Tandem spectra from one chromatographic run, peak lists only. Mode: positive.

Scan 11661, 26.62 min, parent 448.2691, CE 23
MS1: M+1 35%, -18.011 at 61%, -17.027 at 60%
ProductMz,Intensity
52.9888,49
56.0446,56
60.9739,50
66.9082,50
85.9425,57
90.9098,72
172.2204,55
202.0894,100
271.9944,58
346.3557,48
373.7672,49

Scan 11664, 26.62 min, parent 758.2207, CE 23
ProductMz,Intensity
167.0555,8
184.0736,12
221.0845,20
225.0432,14
239.0955,17
281.0503,35
299.0616,100
341.0183,16
355.0696,48
359.0285,43
415.0363,37
429.0886,62
503.1076,55
758.2173,8

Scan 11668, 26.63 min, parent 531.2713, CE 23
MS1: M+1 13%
ProductMz,Intensity
71.8817,2
330.8886,2
476.4466,2
501.7133,2
531.2714,100

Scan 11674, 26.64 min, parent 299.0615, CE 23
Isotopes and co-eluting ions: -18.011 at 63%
ProductMz,Intensity
225.1275,100
249.9115,23
281.0505,39
299.0615,85

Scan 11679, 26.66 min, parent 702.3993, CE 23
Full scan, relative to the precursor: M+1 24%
ProductMz,Intensity
89.0598,85
132.0459,29
133.0861,100
177.1127,41
187.9363,33
221.1387,40
499.1541,34
503.3085,90
516.3017,32

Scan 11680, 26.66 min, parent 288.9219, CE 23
ProductMz,Intensity
60.9272,69
220.9352,92
238.1908,52
239.1140,61
256.2635,100
262.8589,56

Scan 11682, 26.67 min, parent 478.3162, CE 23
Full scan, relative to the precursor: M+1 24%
ProductMz,Intensity
87.0599,48
125.8630,55
202.0895,100
228.9635,48

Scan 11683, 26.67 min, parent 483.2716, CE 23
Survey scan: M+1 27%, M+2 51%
ProductMz,Intensity
88.9783,42
89.0598,62
133.0860,63
177.1127,38
228.9674,35
327.2007,67
467.3566,100
477.7049,31

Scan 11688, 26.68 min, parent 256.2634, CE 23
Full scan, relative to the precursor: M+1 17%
ProductMz,Intensity
256.2634,100

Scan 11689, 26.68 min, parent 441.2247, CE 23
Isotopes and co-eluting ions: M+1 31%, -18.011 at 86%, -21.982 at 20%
ProductMz,Intensity
58.0648,1
199.9153,1
276.1279,1
441.2245,100

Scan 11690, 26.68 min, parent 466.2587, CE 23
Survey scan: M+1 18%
ProductMz,Intensity
148.9403,55
177.0718,60
202.8563,53
228.9612,100
228.9741,53
243.1366,51
378.7943,57

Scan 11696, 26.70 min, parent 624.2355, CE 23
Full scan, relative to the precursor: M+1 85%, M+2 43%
ProductMz,Intensity
69.0250,62
81.9788,54
221.0846,62
228.9637,100
459.8585,63
527.0026,66

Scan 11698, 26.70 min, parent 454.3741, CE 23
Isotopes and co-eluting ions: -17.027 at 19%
ProductMz,Intensity
91.8683,98
133.0860,100
177.1129,84
283.1749,95
344.1829,85
344.3757,76
388.1441,97
408.0589,80
415.1680,80

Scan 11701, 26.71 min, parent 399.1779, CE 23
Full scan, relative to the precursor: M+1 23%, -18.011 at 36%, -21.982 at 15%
ProductMz,Intensity
97.8762,1
116.1066,1
134.1173,2
135.1209,1
188.8205,1
199.0725,2
202.0884,1
259.7832,1
299.1618,2
363.9433,1
380.3526,1
399.1772,100

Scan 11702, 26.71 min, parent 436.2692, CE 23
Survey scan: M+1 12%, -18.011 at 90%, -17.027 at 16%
ProductMz,Intensity
53.8971,48
55.9646,45
79.0534,47
88.9782,100
103.9645,43
113.0081,50
275.3252,43
325.8767,46
335.9269,51

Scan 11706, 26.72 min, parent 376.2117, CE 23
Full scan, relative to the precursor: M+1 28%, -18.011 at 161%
ProductMz,Intensity
88.9781,59
89.8648,48
108.0393,43
111.1150,44
127.8728,42
146.0933,56
162.0401,44
184.8701,44
197.8659,45
202.0660,100
225.0211,51
228.9641,61
331.3436,46
376.2118,73

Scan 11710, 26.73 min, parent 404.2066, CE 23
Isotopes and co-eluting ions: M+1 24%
ProductMz,Intensity
100.0661,80
109.9529,93
263.9463,93
290.2686,100
300.8226,84

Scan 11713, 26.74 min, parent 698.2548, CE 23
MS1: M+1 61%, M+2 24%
ProductMz,Intensity
190.9211,72
295.1036,100
333.3016,72
369.1232,90
441.9086,77
538.6283,73

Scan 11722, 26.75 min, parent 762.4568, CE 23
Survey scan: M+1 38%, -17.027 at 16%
ProductMz,Intensity
109.0987,30
180.0847,27
184.0738,100
202.0894,50
219.1149,28
231.1679,26
279.2258,27
281.0516,29
299.0616,41
299.9231,29
361.0236,30
431.0888,33
523.7528,28
698.4964,35

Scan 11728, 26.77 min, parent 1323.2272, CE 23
ProductMz,Intensity
178.9778,55
202.0894,100
302.0065,51
361.3376,52
468.4060,52
470.2678,46
1133.1460,59

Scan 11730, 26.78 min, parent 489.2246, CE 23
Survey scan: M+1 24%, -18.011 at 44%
ProductMz,Intensity
109.1111,2
202.0893,4
228.9687,2
246.1830,2
367.9455,2
418.9942,3
489.2251,100

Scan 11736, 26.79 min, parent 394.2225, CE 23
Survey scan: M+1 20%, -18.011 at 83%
ProductMz,Intensity
186.0025,71
205.2406,76
228.9682,100

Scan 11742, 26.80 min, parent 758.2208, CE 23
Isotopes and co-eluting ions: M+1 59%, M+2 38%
ProductMz,Intensity
149.0451,11
184.0737,20
221.0849,10
225.0432,9
239.0954,18
281.0506,32
295.1036,10
299.0616,100
341.0186,12
355.0703,39
359.0284,43
415.0364,43
429.0886,53
503.1059,43

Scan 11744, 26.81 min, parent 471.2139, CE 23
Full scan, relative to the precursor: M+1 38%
ProductMz,Intensity
55.0831,4
67.0252,4
90.8892,4
124.9185,3
228.9670,7
340.8036,4
471.2139,100

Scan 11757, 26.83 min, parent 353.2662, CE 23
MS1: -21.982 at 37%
ProductMz,Intensity
81.0462,3
84.8790,4
88.9782,3
228.9703,6
321.3574,3
353.2664,100

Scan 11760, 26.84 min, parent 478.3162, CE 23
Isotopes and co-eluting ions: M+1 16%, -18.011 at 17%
ProductMz,Intensity
83.9070,79
88.9782,72
163.1688,70
228.9667,100
296.2500,72
368.2964,77
369.0920,69
459.2259,72

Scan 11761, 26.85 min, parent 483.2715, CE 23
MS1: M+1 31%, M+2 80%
ProductMz,Intensity
133.0860,97
222.8014,61
234.0671,68
234.9705,70
282.1050,79
305.2783,66
383.2623,69
467.3577,100

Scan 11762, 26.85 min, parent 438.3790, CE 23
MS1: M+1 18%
ProductMz,Intensity
88.1080,48
92.9500,59
108.9978,49
148.8367,55
188.2353,65
199.8207,55
202.0895,100
212.1842,56

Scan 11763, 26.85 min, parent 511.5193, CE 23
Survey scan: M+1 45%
ProductMz,Intensity
82.0738,58
88.9747,65
133.0854,75
202.0895,96
228.9653,100
278.7430,64
458.4553,58
500.1591,56

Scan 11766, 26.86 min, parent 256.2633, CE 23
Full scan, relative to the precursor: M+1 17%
ProductMz,Intensity
256.2630,100

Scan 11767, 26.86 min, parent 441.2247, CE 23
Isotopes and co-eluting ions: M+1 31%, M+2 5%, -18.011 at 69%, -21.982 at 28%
ProductMz,Intensity
52.0131,1
63.9567,1
67.0280,1
88.9782,1
132.1344,1
197.2362,1
228.9660,1
255.0563,1
276.8487,1
301.7690,1
397.0384,1
417.7489,1
441.2245,100

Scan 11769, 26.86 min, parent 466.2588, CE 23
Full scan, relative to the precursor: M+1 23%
ProductMz,Intensity
120.8522,59
141.9816,71
228.9663,100
451.5235,77

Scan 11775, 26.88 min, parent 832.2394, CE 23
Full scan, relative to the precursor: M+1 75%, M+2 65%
ProductMz,Intensity
99.8914,9
221.0843,13
228.9625,12
239.0949,11
281.0519,15
299.0625,22
355.0701,100
359.0276,10
429.0898,27
489.0536,9
503.1107,12
536.6753,9
572.9796,8

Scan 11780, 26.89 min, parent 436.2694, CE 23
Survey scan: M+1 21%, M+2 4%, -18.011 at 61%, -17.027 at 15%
ProductMz,Intensity
61.0291,78
64.9627,68
69.0856,76
80.8802,73
100.9581,85
104.1115,82
228.9576,88
228.9709,100
307.1021,81
310.1000,81
311.7030,67
405.3831,74

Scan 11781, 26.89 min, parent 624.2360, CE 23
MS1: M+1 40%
ProductMz,Intensity
96.9498,49
143.0555,53
202.0895,100
205.8813,49
228.9675,80
321.7458,54
327.1735,60
375.1809,57
386.8775,55

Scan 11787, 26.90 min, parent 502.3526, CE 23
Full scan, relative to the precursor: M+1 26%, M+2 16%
ProductMz,Intensity
146.0604,39
149.0442,32
218.0825,40
281.0512,68
299.0623,100
369.7643,38
389.3581,44
415.0366,65
502.3568,58

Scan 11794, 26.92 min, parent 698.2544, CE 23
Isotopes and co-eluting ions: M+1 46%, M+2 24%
ProductMz,Intensity
217.8308,54
221.0854,66
295.1025,58
307.9410,53
369.1208,100
451.9940,57
487.9554,56
496.5331,49
496.5774,53

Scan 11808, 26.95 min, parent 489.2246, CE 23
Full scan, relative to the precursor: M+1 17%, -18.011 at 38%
ProductMz,Intensity
59.8887,2
75.0935,2
83.1040,1
94.9260,2
232.1274,2
242.1584,2
323.7386,2
400.9841,2
442.1910,2
489.2259,100

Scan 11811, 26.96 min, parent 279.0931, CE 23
ProductMz,Intensity
52.0083,4
149.0235,10
163.9109,4
193.8282,5
196.0011,4
228.9718,7
279.0934,100

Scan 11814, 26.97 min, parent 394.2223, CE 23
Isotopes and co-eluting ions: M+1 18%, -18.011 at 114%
ProductMz,Intensity
56.9684,57
228.9668,100
314.6934,75

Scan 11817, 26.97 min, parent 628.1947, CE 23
ProductMz,Intensity
119.0822,13
193.0854,13
202.0774,100
203.0824,15
262.7750,14
344.7140,13
415.2537,23

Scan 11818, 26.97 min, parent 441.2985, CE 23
ProductMz,Intensity
67.9899,8
225.9461,8
246.7617,7
255.8378,7
277.0669,7
348.1004,7
441.2969,100

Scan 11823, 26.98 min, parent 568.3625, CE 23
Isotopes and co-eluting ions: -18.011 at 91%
ProductMz,Intensity
81.9775,49
133.9365,56
202.0895,100
215.0237,50
228.9603,58
499.4084,75

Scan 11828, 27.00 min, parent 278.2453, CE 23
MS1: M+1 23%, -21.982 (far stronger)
ProductMz,Intensity
56.9346,3
69.9528,4
119.9167,3
228.9610,5
278.2455,100

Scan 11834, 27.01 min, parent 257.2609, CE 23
ProductMz,Intensity
256.2634,1
257.2667,100

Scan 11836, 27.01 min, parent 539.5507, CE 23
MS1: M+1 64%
ProductMz,Intensity
76.8899,49
90.9066,47
146.8839,57
202.0895,100
225.0105,49
246.9412,57
374.1187,54

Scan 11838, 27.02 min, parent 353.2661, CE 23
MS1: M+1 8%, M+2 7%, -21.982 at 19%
ProductMz,Intensity
63.0267,1
99.0389,1
115.0015,1
166.9709,2
202.0896,3
228.9628,2
353.2661,100

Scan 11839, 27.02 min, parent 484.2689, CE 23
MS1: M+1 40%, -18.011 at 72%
ProductMz,Intensity
64.9252,7
64.9335,7
73.0378,7
81.8910,7
170.7967,9
304.8857,7
428.2876,8
455.8839,8
467.3584,9
484.2740,100

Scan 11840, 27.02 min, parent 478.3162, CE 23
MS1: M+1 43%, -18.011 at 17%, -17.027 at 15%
ProductMz,Intensity
113.9332,51
167.0727,49
190.1631,62
202.0896,100
228.9648,70
259.7113,51
340.1404,48

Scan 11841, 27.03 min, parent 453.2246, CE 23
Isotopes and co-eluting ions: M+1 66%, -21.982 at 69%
ProductMz,Intensity
65.8906,6
127.9404,5
134.0236,5
219.7982,6
343.6542,5
435.3336,7
453.2244,100

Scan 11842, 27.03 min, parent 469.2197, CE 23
ProductMz,Intensity
67.8842,6
72.9619,6
89.8937,7
137.1725,7
152.9492,7
350.8879,7
469.2199,100

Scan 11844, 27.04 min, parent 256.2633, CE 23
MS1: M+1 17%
ProductMz,Intensity
256.2631,100

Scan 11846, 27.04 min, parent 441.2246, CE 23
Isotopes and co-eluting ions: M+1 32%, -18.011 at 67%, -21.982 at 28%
ProductMz,Intensity
64.0159,1
67.9938,1
90.9770,1
151.1346,1
162.2099,1
167.8951,1
186.8135,1
203.1112,1
228.9660,2
383.6859,1
404.4555,1
441.2246,100

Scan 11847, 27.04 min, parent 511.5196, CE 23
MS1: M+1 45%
ProductMz,Intensity
66.0430,47
89.0596,73
110.0352,47
125.9618,45
150.0468,48
156.8954,45
180.1351,46
228.9653,100
291.2416,56
378.7350,46

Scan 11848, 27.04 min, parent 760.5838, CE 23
ProductMz,Intensity
184.0732,100
281.0514,14
299.0614,28
300.0631,15
301.0591,19
355.0701,12
357.0694,11
359.0289,14
415.0384,10
417.0346,13
429.0877,13
431.0856,20
505.1054,19
760.5842,22

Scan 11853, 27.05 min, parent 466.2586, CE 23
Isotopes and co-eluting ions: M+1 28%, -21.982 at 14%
ProductMz,Intensity
93.1209,50
108.0232,77
228.9561,50
228.9697,100
263.8350,60
317.2407,64
321.3779,53
400.7115,68

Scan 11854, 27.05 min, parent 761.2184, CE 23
ProductMz,Intensity
152.1858,4
184.0733,100
185.0771,6
243.8218,4
281.0510,5
299.0636,7
301.0583,5
355.0730,5
357.0687,4
416.0363,4
431.0893,5
432.0880,5
544.4302,4
630.6710,4

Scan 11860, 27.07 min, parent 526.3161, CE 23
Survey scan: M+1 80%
ProductMz,Intensity
60.6973,72
84.3950,66
102.5972,68
150.6626,78
158.2872,66
161.1906,91
164.7778,68
183.5273,73
287.6783,68
327.2004,100

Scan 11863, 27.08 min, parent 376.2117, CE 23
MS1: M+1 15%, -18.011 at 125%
ProductMz,Intensity
75.0844,77
86.9058,80
88.9784,88
161.9923,86
191.9345,100
195.1068,86
261.8557,69
274.0958,83
279.2112,85

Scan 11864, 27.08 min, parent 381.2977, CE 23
ProductMz,Intensity
63.0591,2
101.8840,3
147.1946,2
228.9618,4
272.1922,2
276.0561,2
349.2443,2
381.2978,100

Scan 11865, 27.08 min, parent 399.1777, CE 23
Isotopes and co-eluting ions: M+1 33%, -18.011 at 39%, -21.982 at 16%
ProductMz,Intensity
116.1069,66
134.0827,25
134.1176,100
164.0233,45
381.3555,67
382.3623,36

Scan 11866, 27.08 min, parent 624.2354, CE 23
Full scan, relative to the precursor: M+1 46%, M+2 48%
ProductMz,Intensity
69.6387,100
72.7490,97
89.4106,91
103.7473,89
104.4166,95
142.3859,84
178.7344,95
196.2272,86
494.2927,90

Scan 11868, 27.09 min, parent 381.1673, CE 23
ProductMz,Intensity
106.9780,2
153.1148,1
200.1277,1
206.8344,1
213.9215,2
381.1672,100

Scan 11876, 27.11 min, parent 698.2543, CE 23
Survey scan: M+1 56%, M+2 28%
ProductMz,Intensity
80.0504,70
80.9479,70
105.9357,74
136.0894,65
145.8880,61
221.0835,74
228.9653,84
323.8020,67
385.8643,83
402.2664,66
415.4984,71
424.9181,68
466.7873,70
624.2886,100

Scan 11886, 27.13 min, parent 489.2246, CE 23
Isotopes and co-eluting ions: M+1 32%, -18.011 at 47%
ProductMz,Intensity
80.9478,2
86.0378,1
202.0894,3
228.9643,2
316.8728,1
377.1866,1
389.4077,1
410.1355,1
433.2513,2
489.2250,100

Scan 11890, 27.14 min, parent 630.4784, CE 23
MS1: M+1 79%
ProductMz,Intensity
69.9440,50
89.0599,84
133.0860,100
379.2658,56
511.8638,45
521.4112,50
613.4552,75

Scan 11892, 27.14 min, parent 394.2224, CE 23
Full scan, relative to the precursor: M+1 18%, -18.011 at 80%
ProductMz,Intensity
97.9896,65
98.8666,66
124.1267,66
137.0079,66
218.1553,68
228.9635,100
230.7461,79
242.9730,81
384.2055,68

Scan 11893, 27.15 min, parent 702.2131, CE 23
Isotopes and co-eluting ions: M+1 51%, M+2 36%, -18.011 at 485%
ProductMz,Intensity
99.9353,82
208.1940,82
393.3463,97
500.0835,90
504.8664,100

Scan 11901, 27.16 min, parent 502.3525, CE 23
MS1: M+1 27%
ProductMz,Intensity
65.0376,46
81.0786,44
149.0450,80
221.9635,41
228.9611,70
245.0651,47
281.0514,60
299.0607,78
360.3406,42
361.2158,46
415.0378,100
424.0535,53
477.3203,43

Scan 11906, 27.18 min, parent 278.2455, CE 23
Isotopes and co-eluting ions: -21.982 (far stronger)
ProductMz,Intensity
175.0260,13
278.2458,100

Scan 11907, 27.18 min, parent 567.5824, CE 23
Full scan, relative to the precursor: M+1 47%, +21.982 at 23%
ProductMz,Intensity
59.9869,84
139.9662,84
197.8664,91
372.0435,100
376.4117,91
564.2264,81

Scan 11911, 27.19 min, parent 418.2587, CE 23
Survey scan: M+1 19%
ProductMz,Intensity
53.0187,85
66.8926,84
236.1857,83
289.2971,100
334.0406,88

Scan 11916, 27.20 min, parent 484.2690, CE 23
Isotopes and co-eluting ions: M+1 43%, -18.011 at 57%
ProductMz,Intensity
73.9735,8
167.1387,8
175.2156,8
202.0777,53
203.0832,8
341.8911,7
384.3830,7
399.1777,8
400.8109,8
428.2878,21
467.3578,12
484.2749,100

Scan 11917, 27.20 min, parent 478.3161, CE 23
ProductMz,Intensity
60.0137,71
88.9785,80
89.0431,74
228.9667,100
426.3364,71
427.8583,74
444.9670,77

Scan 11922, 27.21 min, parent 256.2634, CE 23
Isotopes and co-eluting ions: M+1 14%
ProductMz,Intensity
256.2629,100

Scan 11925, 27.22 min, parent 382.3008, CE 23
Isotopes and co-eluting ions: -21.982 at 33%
ProductMz,Intensity
70.0592,4
181.8970,4
382.3001,100

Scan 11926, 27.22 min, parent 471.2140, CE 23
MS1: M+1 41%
ProductMz,Intensity
63.0162,4
78.0878,4
90.0633,4
102.8841,4
111.1076,4
373.1707,4
377.1473,4
405.3185,7
471.2148,100

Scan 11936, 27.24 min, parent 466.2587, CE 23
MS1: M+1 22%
ProductMz,Intensity
56.9470,64
70.9897,53
79.1144,65
228.9700,100
277.7945,69

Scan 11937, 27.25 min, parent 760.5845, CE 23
ProductMz,Intensity
149.0448,10
184.0732,100
281.0516,15
299.0616,29
300.0611,10
301.0602,15
355.0703,10
359.0280,10
415.0372,10
417.0353,10
429.0891,17
431.0888,26
505.1049,22
760.5809,22

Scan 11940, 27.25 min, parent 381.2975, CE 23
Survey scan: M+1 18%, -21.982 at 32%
ProductMz,Intensity
141.0842,1
202.0895,2
228.9684,1
360.4132,1
381.2973,100

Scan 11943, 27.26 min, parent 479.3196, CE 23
ProductMz,Intensity
54.9990,73
110.1428,79
120.0166,76
124.1610,75
170.0444,83
296.1714,94
373.2429,100

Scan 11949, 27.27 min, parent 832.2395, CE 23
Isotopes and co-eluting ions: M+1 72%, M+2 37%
ProductMz,Intensity
221.0849,16
228.9711,8
234.2343,7
239.0957,21
240.8149,8
281.0515,13
299.0621,14
355.0699,100
415.0372,11
429.0898,18
503.1082,10
540.9933,9

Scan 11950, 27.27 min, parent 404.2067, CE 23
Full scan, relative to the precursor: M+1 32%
ProductMz,Intensity
52.3753,100
64.5588,97
76.4025,94
79.7690,99
80.9670,95
117.1591,98
297.9438,100

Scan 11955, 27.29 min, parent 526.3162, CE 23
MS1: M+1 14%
ProductMz,Intensity
209.2281,62
228.9641,100
327.2002,82
336.2922,68
359.1781,71
360.2593,60

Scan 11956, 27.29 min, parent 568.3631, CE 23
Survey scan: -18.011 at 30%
ProductMz,Intensity
77.9855,100
107.1984,91
111.3068,94
184.2921,92
193.2721,90
197.3541,87
240.7979,84
252.6458,96
400.9905,85

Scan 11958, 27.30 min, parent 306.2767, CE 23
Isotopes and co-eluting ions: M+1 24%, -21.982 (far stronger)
ProductMz,Intensity
104.0132,5
106.0107,4
170.9128,4
283.2372,5
306.2764,100

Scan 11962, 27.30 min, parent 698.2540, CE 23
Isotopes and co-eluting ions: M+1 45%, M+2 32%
ProductMz,Intensity
202.0895,100
239.0941,82
364.9312,67

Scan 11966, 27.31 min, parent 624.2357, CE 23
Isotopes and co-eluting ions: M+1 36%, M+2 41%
ProductMz,Intensity
72.2476,91
96.1481,88
107.9464,100
228.9607,99
251.2241,85

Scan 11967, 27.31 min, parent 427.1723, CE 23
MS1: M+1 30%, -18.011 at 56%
ProductMz,Intensity
68.0029,5
153.1243,5
168.8630,5
228.9641,7
239.8811,5
427.1722,100

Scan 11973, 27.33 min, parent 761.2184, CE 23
ProductMz,Intensity
94.9892,4
184.0734,100
185.0772,5
228.9625,4
281.0518,4
299.0626,7
300.0619,4
309.9752,4
356.0716,5
357.0670,4
487.4028,4
505.1049,6
506.1048,4

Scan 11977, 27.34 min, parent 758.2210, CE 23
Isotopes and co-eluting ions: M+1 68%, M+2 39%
ProductMz,Intensity
149.0452,16
184.0737,24
221.0847,22
225.0431,11
239.0945,26
281.0505,40
299.0616,100
341.0183,18
355.0700,49
359.0276,48
415.0363,59
429.0886,71
503.1073,55
758.2210,14

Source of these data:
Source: Homo sapiens
MS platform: Thermo Orbitrap Exploris 240
Study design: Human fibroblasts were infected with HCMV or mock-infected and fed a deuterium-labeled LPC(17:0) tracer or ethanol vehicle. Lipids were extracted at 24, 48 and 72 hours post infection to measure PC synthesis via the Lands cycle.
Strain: HFF-hTERT fibroblasts
Treatment: HCMV infection (TB40/E-GFP)
Time: 48 hours post infection
Material: cultured fibroblast cells
Study: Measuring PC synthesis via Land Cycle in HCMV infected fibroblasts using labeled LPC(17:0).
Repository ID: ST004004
